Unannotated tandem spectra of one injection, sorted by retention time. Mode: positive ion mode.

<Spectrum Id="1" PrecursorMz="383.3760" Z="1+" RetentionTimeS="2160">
<MZ>333.2058 351.2411 325.1878 365.2509 209.0436 315.1785 275.1051 297.2114 211.0505 245.0581 239.1483 289.0544 293.2450 268.0786 265.1288 263.1353 339.1309 277.3054 223.0618 233.0366 249.1475 213.1203 259.0933 255.1172 225.1165 326.1534 294.1796 201.0298 323.1166 351.3810 247.1654 215.0329 212.1170 210.0603 291.1476 227.1655</MZ>
<ab>1.00 0.59 0.57 0.45 0.30 0.28 0.21 0.17 0.17 0.16 0.16 0.16 0.15 0.14 0.14 0.13 0.13 0.13 0.13 0.13 0.13 0.13 0.12 0.12 0.11 0.11 0.11 0.11 0.10 0.10 0.10 0.10 0.10 0.09 0.09 0.09</ab>
</Spectrum>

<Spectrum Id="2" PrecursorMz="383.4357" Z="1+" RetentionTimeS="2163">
<MZ>352.1952 325.1668 209.0495 334.2129 351.3160 366.3754 211.1084 215.1592 226.1154 316.1008 275.1430 333.2047 253.1795 315.1356 255.1794 212.2409 294.2197 210.1755 264.2421 307.0855 238.1075 326.1298 280.2111 247.1227 262.1483 309.1490 306.1744 243.1483 365.2187 221.0151 269.1281 233.0859 289.1093 226.9652 223.0273 333.3704</MZ>
<ab>1.00 0.84 0.78 0.58 0.58 0.51 0.47 0.47 0.44 0.42 0.40 0.40 0.35 0.34 0.32 0.32 0.29 0.29 0.28 0.27 0.25 0.23 0.22 0.22 0.22 0.22 0.21 0.21 0.20 0.20 0.19 0.19 0.18 0.18 0.18 0.18</ab>
</Spectrum>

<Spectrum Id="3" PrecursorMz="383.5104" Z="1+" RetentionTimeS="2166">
<MZ>352.2352 316.2085 209.1116 333.1380 365.2241 326.2013 238.1793 293.1790 290.1399 315.1460 339.2208 351.1736 366.1826 308.1091 334.2884 210.0913 200.0414 267.1480 294.1437 215.0229 340.2032 275.1036 276.1634 252.1440 325.2099 333.3523 260.0523 292.0874 323.3715 246.0859 247.1680 237.0497 350.2729 270.9610 273.0094 249.1371</MZ>
<ab>1.00 0.83 0.69 0.67 0.66 0.60 0.54 0.52 0.49 0.48 0.47 0.46 0.44 0.43 0.42 0.41 0.39 0.38 0.34 0.33 0.33 0.32 0.30 0.30 0.29 0.29 0.27 0.26 0.25 0.24 0.23 0.22 0.21 0.21 0.20 0.18</ab>
</Spectrum>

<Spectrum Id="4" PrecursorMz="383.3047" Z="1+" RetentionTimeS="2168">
<MZ>351.2383 325.1625 315.2152 333.2602 293.2332 214.1398 326.2466 316.3044 215.2106 241.0774 305.2422 365.2236 265.1793 212.1789 228.1142 335.3355 243.1181 259.1795 276.0902 227.1484 334.2727 209.1311 324.2421 249.0854 220.0851 228.9984 235.1485 352.1705 201.9918 299.3345 325.3568 229.1922 218.9923 237.1182 253.0849 223.2718</MZ>
<ab>1.00 0.70 0.65 0.43 0.39 0.35 0.34 0.31 0.30 0.28 0.28 0.28 0.27 0.27 0.27 0.25 0.24 0.21 0.20 0.19 0.18 0.18 0.16 0.14 0.14 0.14 0.14 0.13 0.11 0.10 0.10 0.10 0.09 0.09 0.06 0.06</ab>
</Spectrum>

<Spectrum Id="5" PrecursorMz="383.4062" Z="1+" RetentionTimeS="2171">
<MZ>277.1795 214.1484 316.2592 365.1964 223.1324 352.1144 347.2105 325.2759 275.1433 315.1678 333.1950 341.2421 351.2829 209.1012 237.1580 280.1167 290.2731 276.1488 300.2123 253.0854 323.2108 352.2882 292.0890 324.1795 354.4297 310.0859 241.2458 249.2110 326.1222 309.1575 334.1172 264.1484 259.0829 295.2108 234.0220 333.3629</MZ>
<ab>1.00 0.66 0.66 0.65 0.61 0.54 0.51 0.51 0.50 0.49 0.44 0.42 0.37 0.34 0.33 0.31 0.30 0.30 0.28 0.28 0.26 0.23 0.23 0.23 0.22 0.20 0.17 0.17 0.16 0.16 0.16 0.16 0.16 0.15 0.15 0.14</ab>
</Spectrum>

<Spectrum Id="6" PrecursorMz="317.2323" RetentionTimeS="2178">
<MZ>298.2647 246.2422 200.1638 293.9293 279.2729</MZ>
<ab>1.00 0.62 0.45 0.21 0.15</ab>
</Spectrum>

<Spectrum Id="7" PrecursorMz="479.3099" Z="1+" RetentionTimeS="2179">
<MZ>279.1145 297.0916 343.2057 461.1853 313.1740 293.0878 265.0981 399.2704 344.1583 283.0489 317.1582 314.2943 460.2065 270.0331 420.3367</MZ>
<ab>1.00 0.48 0.44 0.38 0.37 0.32 0.26 0.21 0.11 0.07 0.06 0.05 0.05 0.05 0.04</ab>
</Spectrum>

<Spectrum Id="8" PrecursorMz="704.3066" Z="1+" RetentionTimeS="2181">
<MZ>644.2522 645.2468 644.4135 488.1426 643.3138 661.2314 546.1325 626.2544</MZ>
<ab>1.00 0.17 0.13 0.09 0.09 0.06 0.05 0.05</ab>
</Spectrum>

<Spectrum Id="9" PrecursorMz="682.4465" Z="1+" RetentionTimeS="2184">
<MZ>664.2474 586.2462 646.2626 394.0752 568.2450 604.2463 558.2631 664.4186 270.0464 290.0674 258.0498 408.2224 498.0899 390.1287 550.2301 663.3303 394.2708 412.1429 622.2156</MZ>
<ab>1.00 0.90 0.29 0.24 0.22 0.18 0.17 0.10 0.10 0.08 0.07 0.06 0.06 0.06 0.06 0.05 0.04 0.04 0.04</ab>
</Spectrum>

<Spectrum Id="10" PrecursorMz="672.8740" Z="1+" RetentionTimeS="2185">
<MZ>637.2262 654.2670 636.2691 655.2671 619.2035 579.0558 638.2591 620.2307 655.4609 271.1065 469.1797 600.2715 349.0991 595.7697 370.2415 601.5303 465.7746 519.3059 588.1172 628.1686 596.3433 456.0880 446.0289 596.1348 491.2688 262.0247 217.0233 393.3102 663.4300 287.0601 657.1804 477.2212 585.2086 308.0580 576.2186 597.2137</MZ>
<ab>1.00 0.71 0.30 0.29 0.28 0.20 0.19 0.17 0.17 0.16 0.13 0.13 0.12 0.12 0.11 0.10 0.10 0.10 0.09 0.09 0.08 0.08 0.08 0.08 0.07 0.07 0.07 0.07 0.07 0.07 0.07 0.06 0.06 0.06 0.06 0.06</ab>
</Spectrum>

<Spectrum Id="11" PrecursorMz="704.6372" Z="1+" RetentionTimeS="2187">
<MZ>644.2548 645.2546 644.4215 488.1639 662.2720 633.2832</MZ>
<ab>1.00 0.31 0.11 0.09 0.06 0.05</ab>
</Spectrum>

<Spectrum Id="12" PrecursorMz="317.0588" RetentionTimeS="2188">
<MZ>299.0855 299.3128 217.0854</MZ>
<ab>1.00 0.71 0.37</ab>
</Spectrum>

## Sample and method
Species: Salinispora
MS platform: amaZon X
Preparation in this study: Crude extracts of Salinispora cultures analysed by LC-MS/MS in positive mode on an amaZon X ion-trap instrument.
Sample: material: crude extract of culture; method: positive mode, amaZon X ion trap
Dataset: Salinispora species from Brazil
Tags: Salinispora, saliniketal
Repository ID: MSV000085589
